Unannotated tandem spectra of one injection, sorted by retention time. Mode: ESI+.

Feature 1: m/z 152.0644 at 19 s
Peak, MZ, rel_int
1, 95.0611, 3.5
2, 107.0356, 4.2
3, 110.0348, 14.8
4, 135.0297, 100.0
5, 136.0318, 4.1

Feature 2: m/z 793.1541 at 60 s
Peak, MZ, rel_int
1, 137.0957, 4.0
2, 154.1220, 16.6
3, 172.1327, 100.0
4, 173.1364, 11.1

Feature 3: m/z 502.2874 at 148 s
Peak, MZ, rel_int
1, 72.0801, 10.1
2, 127.0859, 4.8
3, 171.1483, 25.9
4, 187.1080, 100.0
5, 188.1093, 13.2
6, 189.1237, 10.4
7, 199.1434, 12.7
8, 215.1024, 89.7
9, 216.1065, 11.3
10, 269.1520, 7.5
11, 286.1758, 4.5
12, 314.1711, 33.1
13, 315.1754, 6.8
14, 413.2383, 4.6

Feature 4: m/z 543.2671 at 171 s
Peak, MZ, rel_int
1, 70.0649, 16.7
2, 110.0709, 42.4
3, 195.0873, 15.1
4, 237.1348, 6.5
5, 279.1337, 100.0
6, 280.1370, 15.4
7, 306.1206, 5.7
8, 318.1940, 5.8
9, 324.1294, 10.0
10, 336.2035, 25.6
11, 439.1566, 26.4
12, 440.1612, 5.5
13, 482.1993, 5.9
14, 510.1946, 13.6

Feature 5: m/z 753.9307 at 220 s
Peak, MZ, rel_int
1, 70.0646, 3.9
2, 86.0971, 5.6
3, 183.1476, 3.2
4, 200.1392, 27.1
5, 228.1332, 21.4
6, 229.1544, 100.0
7, 230.1571, 10.7
8, 299.1710, 12.7
9, 300.1764, 3.3
10, 533.7778, 9.2
11, 534.2804, 4.1
12, 583.3123, 7.1
13, 583.8135, 6.4

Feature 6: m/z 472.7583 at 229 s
Peak, MZ, rel_int
1, 84.0810, 2.6
2, 89.0583, 13.4
3, 90.0634, 2.2
4, 110.0689, 2.2
5, 133.0854, 22.5
6, 134.0887, 2.4
7, 144.0769, 6.0
8, 166.0875, 3.4
9, 177.1117, 12.1
10, 188.0985, 2.4
11, 221.1355, 4.2
12, 222.1396, 2.0
13, 469.7494, 4.1
14, 472.7576, 100.0

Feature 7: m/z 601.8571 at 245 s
Peak, MZ, rel_int
1, 80.0546, 7.8
2, 89.0593, 65.6
3, 102.0667, 9.4
4, 124.0801, 3.9
5, 133.0851, 100.0
6, 144.0769, 32.8
7, 146.0934, 3.9
8, 155.0969, 6.0
9, 166.0885, 20.3
10, 177.1110, 57.4
11, 188.1033, 14.7
12, 221.1384, 17.9
13, 265.1676, 6.3
14, 481.2687, 4.1

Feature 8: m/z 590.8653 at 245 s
Peak, MZ, rel_int
1, 89.0601, 5.5
2, 133.0850, 9.0
3, 177.1110, 3.1
4, 343.1649, 53.0
5, 344.1723, 100.0
6, 345.1756, 14.8
7, 468.2482, 26.8
8, 469.2560, 15.2
9, 470.2599, 4.8

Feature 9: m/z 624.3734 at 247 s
Peak, MZ, rel_int
1, 468.2507, 4.1
2, 477.9916, 3.9
3, 540.0076, 11.9
4, 593.3330, 3.7
5, 622.0300, 100.0

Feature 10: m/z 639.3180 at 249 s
Peak, MZ, rel_int
1, 89.0606, 23.2
2, 133.0860, 30.5
3, 166.0927, 9.3
4, 177.1124, 9.9
5, 214.1195, 12.0
6, 362.1982, 12.1
7, 389.1453, 15.7
8, 448.2637, 62.5
9, 449.2664, 97.1
10, 450.2683, 25.6
11, 465.2893, 52.1
12, 466.2919, 100.0
13, 467.2957, 16.0
14, 514.2337, 20.1

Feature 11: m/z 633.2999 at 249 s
Peak, MZ, rel_int
1, 89.0606, 5.8
2, 100.0760, 4.5
3, 127.0508, 5.0
4, 133.0876, 8.1
5, 171.0963, 3.9
6, 197.0940, 7.3
7, 214.1209, 12.0
8, 252.1760, 4.8
9, 361.1941, 17.3
10, 447.2806, 6.2
11, 448.2629, 90.9
12, 449.2670, 24.8
13, 465.2886, 100.0
14, 466.2914, 23.7

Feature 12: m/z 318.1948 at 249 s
Peak, MZ, rel_int
1, 91.0550, 30.7
2, 99.0196, 5.2
3, 100.0765, 11.1
4, 117.0709, 15.4
5, 127.0514, 49.3
6, 129.0710, 14.4
7, 131.0865, 20.6
8, 140.0540, 100.0
9, 141.0573, 8.8
10, 143.0869, 5.6
11, 157.1028, 13.6
12, 171.0970, 25.5
13, 197.0942, 12.4
14, 214.1212, 31.2

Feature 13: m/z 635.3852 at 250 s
Peak, MZ, rel_int
1, 100.0769, 6.0
2, 127.0509, 5.7
3, 171.0968, 4.0
4, 197.0930, 6.1
5, 214.1214, 14.6
6, 361.1972, 15.1
7, 362.2002, 5.9
8, 447.2792, 5.8
9, 448.2659, 100.0
10, 449.2689, 30.5
11, 450.2739, 5.7
12, 465.2918, 81.2
13, 466.2954, 28.4
14, 635.3782, 5.3

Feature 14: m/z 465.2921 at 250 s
Peak, MZ, rel_int
1, 98.0981, 21.3
2, 164.0734, 11.6
3, 176.0720, 63.2
4, 177.0756, 6.8
5, 218.1202, 35.8
6, 243.0477, 6.5
7, 259.0431, 6.0
8, 261.0402, 7.5
9, 301.0911, 100.0
10, 302.0928, 15.9
11, 303.0877, 70.1
12, 304.0936, 8.0
13, 305.0858, 6.2
14, 448.2673, 7.7

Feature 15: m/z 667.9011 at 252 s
Peak, MZ, rel_int
1, 89.0580, 28.6
2, 124.0804, 28.2
3, 133.0867, 100.0
4, 136.0785, 23.6
5, 155.1028, 18.0
6, 177.1132, 17.3
7, 187.1002, 18.2
8, 210.1152, 26.1
9, 218.0961, 15.9
10, 254.1401, 23.6
11, 265.1662, 15.9
12, 479.2624, 21.9
13, 622.0385, 19.0

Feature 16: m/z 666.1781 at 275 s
Peak, MZ, rel_int
1, 437.1672, 3.2
2, 586.2197, 100.0
3, 587.2256, 31.6
4, 588.2250, 10.9
5, 622.0347, 3.2

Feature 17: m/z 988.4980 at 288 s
Peak, MZ, rel_int
1, 110.0696, 11.8
2, 156.0754, 41.5
3, 159.0940, 4.9
4, 225.0956, 15.5
5, 243.1073, 31.1
6, 314.1447, 17.7
7, 890.4747, 8.5
8, 978.9886, 5.9
9, 988.4996, 100.0

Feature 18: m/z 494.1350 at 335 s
Peak, MZ, rel_int
1, 214.0467, 5.0
2, 390.0520, 17.4
3, 392.0516, 7.5
4, 408.0680, 23.3
5, 420.2281, 5.4
6, 435.2485, 100.0
7, 436.2525, 29.3
8, 437.2487, 9.4
9, 447.2386, 8.2
10, 465.2458, 4.8
11, 476.1250, 11.9
12, 478.1198, 5.9

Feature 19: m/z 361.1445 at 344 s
Peak, MZ, rel_int
1, 88.0377, 8.5
2, 98.0049, 44.2
3, 99.0109, 5.5
4, 117.0691, 7.8
5, 140.0523, 100.0
6, 141.0546, 12.2
7, 142.0457, 6.3
8, 171.0962, 21.2
9, 197.0736, 5.5
10, 252.1756, 7.8

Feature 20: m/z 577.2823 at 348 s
Peak, MZ, rel_int
1, 142.9381, 22.5
2, 311.1265, 100.0
3, 312.1298, 15.0
4, 313.1252, 5.5

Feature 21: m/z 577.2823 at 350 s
Peak, MZ, rel_int
1, 142.9378, 22.7
2, 311.1266, 100.0
3, 312.1292, 15.5
4, 313.1224, 3.8
5, 329.1386, 3.2

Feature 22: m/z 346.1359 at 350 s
Peak, MZ, rel_int
1, 136.9214, 100.0
2, 138.9177, 9.6
3, 154.9317, 57.4
4, 172.9428, 26.6
5, 190.9531, 11.0
6, 243.1636, 7.0
7, 305.1105, 5.3
8, 323.1196, 5.3
9, 324.1242, 3.2
10, 341.1324, 10.3

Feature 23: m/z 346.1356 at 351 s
Peak, MZ, rel_int
1, 136.9211, 100.0
2, 138.9156, 9.9
3, 154.9320, 68.4
4, 156.9276, 3.4
5, 172.9421, 33.0
6, 190.9528, 8.5
7, 192.8839, 3.4
8, 243.1635, 4.6
9, 261.1721, 5.1
10, 305.1085, 8.2
11, 323.1177, 5.3
12, 341.1301, 8.2

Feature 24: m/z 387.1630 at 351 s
Peak, MZ, rel_int
1, 136.9212, 100.0
2, 138.9169, 4.7
3, 154.9315, 59.6
4, 172.9423, 31.4
5, 190.9524, 12.1
6, 192.8797, 3.9
7, 225.1540, 3.8
8, 272.8374, 5.0
9, 290.8433, 4.1
10, 305.1095, 21.3
11, 323.1191, 18.9
12, 341.1316, 15.7
13, 342.1299, 3.4
14, 359.1354, 5.9

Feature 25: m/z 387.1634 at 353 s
Peak, MZ, rel_int
1, 120.9283, 4.3
2, 136.9209, 100.0
3, 138.9183, 6.8
4, 154.9319, 49.1
5, 172.9422, 29.2
6, 190.9542, 12.7
7, 192.8799, 5.2
8, 225.1525, 3.6
9, 290.8429, 3.5
10, 305.1090, 22.5
11, 323.1196, 14.0
12, 341.1323, 29.1
13, 359.1435, 4.6

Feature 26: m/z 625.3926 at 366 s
Peak, MZ, rel_int
1, 393.9701, 3.4
2, 455.9862, 3.3
3, 475.9921, 3.0
4, 477.9913, 4.7
5, 540.0054, 13.5
6, 541.0090, 3.0
7, 558.0161, 5.1
8, 622.0291, 100.0
9, 623.0318, 26.7
10, 625.3932, 47.4

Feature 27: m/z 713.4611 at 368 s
Peak, MZ, rel_int
1, 133.0884, 0.7
2, 713.4615, 100.0

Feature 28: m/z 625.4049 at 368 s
Peak, MZ, rel_int
1, 133.0879, 3.8
2, 393.9793, 3.1
3, 477.9998, 5.4
4, 540.0184, 11.8
5, 558.0305, 3.4
6, 588.3620, 3.4
7, 622.0434, 100.0
8, 623.0469, 23.0
9, 625.4075, 17.4

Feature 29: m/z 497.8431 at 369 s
Peak, MZ, rel_int
1, 89.0638, 85.8
2, 133.0923, 100.0
3, 144.0835, 23.1
4, 147.0873, 54.4
5, 173.1044, 16.6
6, 177.1206, 50.7
7, 191.1158, 21.1
8, 305.1722, 35.1
9, 349.2012, 41.1
10, 393.2298, 38.1
11, 437.2573, 56.5
12, 451.2539, 20.9
13, 481.2864, 62.8
14, 495.2810, 45.9

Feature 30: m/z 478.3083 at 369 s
Peak, MZ, rel_int
1, 89.0634, 11.0
2, 133.0920, 14.3
3, 147.0872, 8.8
4, 177.1207, 6.9
5, 261.1445, 3.5
6, 305.1723, 6.2
7, 349.2008, 6.5
8, 393.2297, 7.4
9, 407.2246, 3.2
10, 437.2582, 11.8
11, 451.2522, 6.2
12, 475.2983, 7.7
13, 475.7993, 5.0
14, 478.3058, 100.0

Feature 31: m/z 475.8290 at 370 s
Peak, MZ, rel_int
1, 89.0635, 98.0
2, 133.0928, 100.0
3, 147.0879, 76.7
4, 173.1044, 16.3
5, 177.1194, 41.4
6, 191.1161, 34.2
7, 261.1426, 29.5
8, 305.1713, 34.6
9, 349.2002, 33.0
10, 377.2123, 16.4
11, 393.2298, 44.5
12, 407.2273, 15.9
13, 437.2585, 77.2
14, 451.2548, 26.3

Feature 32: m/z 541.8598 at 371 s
Peak, MZ, rel_int
1, 89.0619, 75.0
2, 133.0892, 100.0
3, 144.0802, 26.9
4, 147.0839, 22.8
5, 166.0951, 18.2
6, 177.1167, 55.7
7, 221.1435, 16.4
8, 349.1923, 16.8
9, 393.2192, 28.4
10, 437.2474, 25.7
11, 481.2768, 41.4
12, 495.2698, 18.5
13, 525.3041, 38.7
14, 539.2998, 17.5

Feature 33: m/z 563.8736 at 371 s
Peak, MZ, rel_int
1, 89.0623, 62.4
2, 133.0889, 100.0
3, 144.0810, 36.9
4, 147.0839, 27.2
5, 166.0943, 24.2
6, 177.1170, 52.1
7, 259.2123, 14.0
8, 393.2188, 20.2
9, 437.2471, 20.8
10, 481.2747, 32.1
11, 495.2722, 20.7
12, 525.3040, 47.2
13, 526.3041, 13.5
14, 539.2946, 16.8

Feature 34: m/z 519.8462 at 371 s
Peak, MZ, rel_int
1, 89.0615, 87.4
2, 124.0829, 20.6
3, 133.0884, 100.0
4, 144.0807, 22.9
5, 147.0826, 32.2
6, 166.0944, 20.1
7, 177.1178, 54.7
8, 349.1895, 20.3
9, 393.2200, 27.3
10, 437.2505, 24.1
11, 481.2757, 32.9
12, 482.2764, 16.2
13, 495.2696, 28.2
14, 517.3174, 27.5

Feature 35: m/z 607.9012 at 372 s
Peak, MZ, rel_int
1, 89.0615, 100.0
2, 133.0892, 81.8
3, 144.0806, 32.5
4, 166.0938, 28.2
5, 177.1171, 60.7
6, 188.1098, 19.5
7, 221.1440, 24.0
8, 437.2467, 17.7
9, 481.2763, 26.0
10, 495.2725, 15.2
11, 525.3024, 28.6
12, 526.3110, 15.7
13, 539.2963, 15.3
14, 569.3339, 39.2

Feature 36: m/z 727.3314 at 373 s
Peak, MZ, rel_int
1, 607.3750, 0.6
2, 625.3918, 1.3
3, 626.3983, 1.2
4, 627.3993, 2.0
5, 727.3317, 100.0

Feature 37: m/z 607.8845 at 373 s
Peak, MZ, rel_int
1, 90.0537, 6.7
2, 133.0857, 3.8
3, 272.2230, 5.7
4, 294.2026, 3.4
5, 316.1859, 100.0
6, 317.1869, 20.5
7, 337.2344, 5.0
8, 605.3692, 4.5

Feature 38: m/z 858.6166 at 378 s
Peak, MZ, rel_int
1, 89.0595, 6.1
2, 133.0838, 11.9
3, 175.0985, 5.3
4, 177.1108, 7.7
5, 233.1887, 3.8
6, 277.2177, 8.4
7, 316.1847, 100.0
8, 317.1919, 13.2
9, 321.2424, 3.6
10, 757.4758, 36.1
11, 758.4753, 82.8
12, 759.4802, 33.2
13, 760.4749, 7.0
14, 779.5184, 5.6

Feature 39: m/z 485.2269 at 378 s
Peak, MZ, rel_int
1, 121.0636, 5.1
2, 316.1869, 13.3
3, 434.2537, 100.0
4, 434.7575, 55.9
5, 435.2633, 18.6
6, 482.2171, 5.9
7, 483.2177, 5.1
8, 485.2246, 34.7

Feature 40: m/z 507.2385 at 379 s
Peak, MZ, rel_int
1, 456.2696, 100.0
2, 456.7715, 62.5
3, 457.2756, 15.6
4, 504.2310, 5.6
5, 507.2416, 30.0

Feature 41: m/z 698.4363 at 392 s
Peak, MZ, rel_int
1, 89.0610, 5.4
2, 121.0675, 3.1
3, 133.0891, 13.3
4, 144.0798, 6.7
5, 165.0934, 3.6
6, 166.0937, 4.0
7, 177.1170, 5.9
8, 221.1442, 2.3
9, 233.1947, 4.9
10, 277.2240, 8.2
11, 407.2099, 3.1
12, 451.2407, 4.6
13, 495.2703, 2.5
14, 698.4307, 100.0

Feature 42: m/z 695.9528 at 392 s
Peak, MZ, rel_int
1, 89.0614, 44.1
2, 121.0679, 32.8
3, 133.0882, 100.0
4, 144.0796, 25.5
5, 147.0843, 22.7
6, 165.0950, 24.0
7, 166.0933, 45.9
8, 177.1170, 72.9
9, 221.1447, 17.9
10, 233.1948, 59.4
11, 277.2227, 66.9
12, 278.2252, 17.9
13, 407.2135, 30.2
14, 451.2381, 32.2

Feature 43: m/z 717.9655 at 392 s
Peak, MZ, rel_int
1, 89.0613, 17.2
2, 121.0670, 7.5
3, 133.0882, 28.3
4, 144.0801, 9.0
5, 165.0950, 7.8
6, 166.0951, 8.2
7, 177.1156, 14.4
8, 233.1952, 22.7
9, 277.2229, 17.5
10, 407.2133, 8.1
11, 451.2441, 9.9
12, 495.2719, 9.2
13, 714.4653, 100.0
14, 715.4699, 48.5

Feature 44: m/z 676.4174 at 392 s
Peak, MZ, rel_int
1, 89.0615, 4.4
2, 121.0669, 2.4
3, 133.0882, 8.8
4, 144.0804, 3.7
5, 166.0941, 3.5
6, 177.1164, 5.3
7, 188.1071, 2.3
8, 233.1955, 5.5
9, 277.2221, 4.5
10, 407.2154, 3.1
11, 451.2407, 3.6
12, 495.2690, 2.3
13, 673.4130, 2.2
14, 676.4180, 100.0

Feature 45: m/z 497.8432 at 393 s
Peak, MZ, rel_int
1, 89.0640, 69.4
2, 93.0741, 13.4
3, 102.0721, 17.6
4, 121.0704, 100.0
5, 133.0922, 81.5
6, 147.0873, 30.5
7, 149.1036, 13.8
8, 165.0990, 32.0
9, 177.1213, 34.1
10, 233.2017, 68.0
11, 277.2305, 32.2
12, 407.2255, 23.4
13, 451.2548, 24.5
14, 495.2838, 17.4

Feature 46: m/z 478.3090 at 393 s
Peak, MZ, rel_int
1, 89.0640, 28.7
2, 102.0725, 9.6
3, 121.0705, 60.1
4, 124.0871, 8.0
5, 133.0923, 32.7
6, 147.0873, 12.8
7, 165.0993, 15.5
8, 177.1211, 11.3
9, 233.2014, 24.0
10, 277.2293, 7.8
11, 475.2980, 39.2
12, 475.7998, 33.4
13, 476.3005, 11.0
14, 478.3068, 100.0

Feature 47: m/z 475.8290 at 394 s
Peak, MZ, rel_int
1, 73.0323, 8.0
2, 80.0578, 7.9
3, 87.0483, 8.0
4, 89.0638, 46.0
5, 93.0737, 12.0
6, 102.0723, 15.5
7, 121.0704, 100.0
8, 124.0870, 10.7
9, 133.0925, 47.7
10, 147.0872, 20.1
11, 165.0991, 19.9
12, 177.1212, 11.1
13, 233.2019, 34.6
14, 277.2298, 13.9

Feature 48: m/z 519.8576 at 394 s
Peak, MZ, rel_int
1, 87.0481, 13.2
2, 89.0633, 58.7
3, 93.0740, 13.3
4, 102.0723, 19.4
5, 121.0706, 100.0
6, 122.0740, 10.7
7, 124.0866, 16.9
8, 133.0920, 75.8
9, 147.0883, 33.7
10, 165.0993, 32.0
11, 177.1214, 25.8
12, 233.2018, 68.7
13, 234.2061, 15.2
14, 277.2306, 28.9

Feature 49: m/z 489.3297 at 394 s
Peak, MZ, rel_int
1, 89.0640, 56.2
2, 121.0706, 100.0
3, 133.0918, 69.4
4, 147.0870, 23.0
5, 165.0993, 42.3
6, 177.1217, 24.3
7, 209.1277, 11.8
8, 233.2021, 71.2
9, 234.2045, 14.3
10, 277.2299, 41.8
11, 359.2243, 14.8
12, 363.1955, 12.5
13, 407.2254, 25.3
14, 451.2535, 23.0

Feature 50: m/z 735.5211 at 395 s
Peak, MZ, rel_int
1, 89.0631, 44.5
2, 121.0694, 21.2
3, 131.0751, 10.2
4, 133.0911, 89.8
5, 147.0864, 21.4
6, 149.1022, 10.1
7, 165.0977, 25.0
8, 177.1195, 36.0
9, 233.1998, 82.1
10, 234.2030, 14.3
11, 259.2168, 12.0
12, 277.2279, 100.0
13, 278.2312, 20.5
14, 321.2558, 10.4

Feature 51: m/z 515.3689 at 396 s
Peak, MZ, rel_int
1, 89.0611, 41.6
2, 121.0668, 66.1
3, 122.0704, 6.1
4, 133.0883, 46.1
5, 147.0831, 31.5
6, 149.0988, 11.2
7, 163.1146, 6.3
8, 165.0942, 43.4
9, 177.1173, 11.8
10, 209.1212, 11.6
11, 233.1947, 100.0
12, 234.1982, 18.6
13, 277.2219, 62.3
14, 278.2257, 12.8

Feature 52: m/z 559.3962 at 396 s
Peak, MZ, rel_int
1, 89.0611, 41.2
2, 121.0667, 48.7
3, 133.0883, 56.3
4, 135.0830, 4.8
5, 147.0832, 28.7
6, 149.0988, 10.2
7, 163.1149, 6.0
8, 165.0941, 37.3
9, 177.1165, 18.0
10, 209.1213, 10.7
11, 233.1949, 100.0
12, 234.1983, 19.1
13, 277.2220, 79.8
14, 278.2254, 17.1

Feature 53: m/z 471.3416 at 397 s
Peak, MZ, rel_int
1, 89.0612, 42.8
2, 121.0669, 100.0
3, 122.0702, 10.6
4, 133.0883, 40.3
5, 147.0831, 34.6
6, 149.0987, 12.2
7, 165.0941, 55.7
8, 177.1187, 10.1
9, 209.1209, 12.2
10, 233.1947, 98.8
11, 234.1985, 18.5
12, 277.2217, 51.2
13, 278.2251, 11.5
14, 359.2139, 10.6

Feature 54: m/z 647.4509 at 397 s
Peak, MZ, rel_int
1, 87.0452, 7.9
2, 89.0612, 49.2
3, 121.0667, 35.9
4, 133.0882, 78.1
5, 147.0831, 30.0
6, 149.0992, 11.9
7, 165.0942, 30.7
8, 177.1158, 27.6
9, 209.1212, 11.1
10, 233.1949, 100.0
11, 234.1983, 17.2
12, 259.2113, 8.6
13, 277.2221, 98.2
14, 278.2252, 20.7

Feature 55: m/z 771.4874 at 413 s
Peak, MZ, rel_int
1, 771.3954, 2.6
2, 771.4872, 100.0

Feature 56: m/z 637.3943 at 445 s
Peak, MZ, rel_int
1, 134.0854, 3.4
2, 637.3911, 100.0

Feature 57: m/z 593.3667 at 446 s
Peak, MZ, rel_int
1, 128.9527, 4.8
2, 593.3660, 100.0

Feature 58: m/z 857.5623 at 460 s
Peak, MZ, rel_int
1, 854.5901, 4.6
2, 857.5635, 100.0

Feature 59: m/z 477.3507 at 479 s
Peak, MZ, rel_int
1, 251.0470, 18.2
2, 307.1103, 19.2
3, 308.1187, 6.9
4, 323.2535, 4.5
5, 363.1728, 19.6
6, 459.3418, 100.0
7, 460.3441, 41.0
8, 461.3365, 17.4
9, 477.3495, 63.5

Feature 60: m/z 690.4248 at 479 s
Peak, MZ, rel_int
1, 144.0798, 4.8
2, 166.0923, 7.4
3, 690.4235, 100.0

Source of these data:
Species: Homo sapiens
Mass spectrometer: maXis
Preparation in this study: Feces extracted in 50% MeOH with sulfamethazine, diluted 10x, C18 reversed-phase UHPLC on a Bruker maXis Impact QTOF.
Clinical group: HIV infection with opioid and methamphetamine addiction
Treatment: no buffer
Material: feces
Method: C18 RP-UHPLC, Bruker maXis Impact
Extract: 50% methanol
Study: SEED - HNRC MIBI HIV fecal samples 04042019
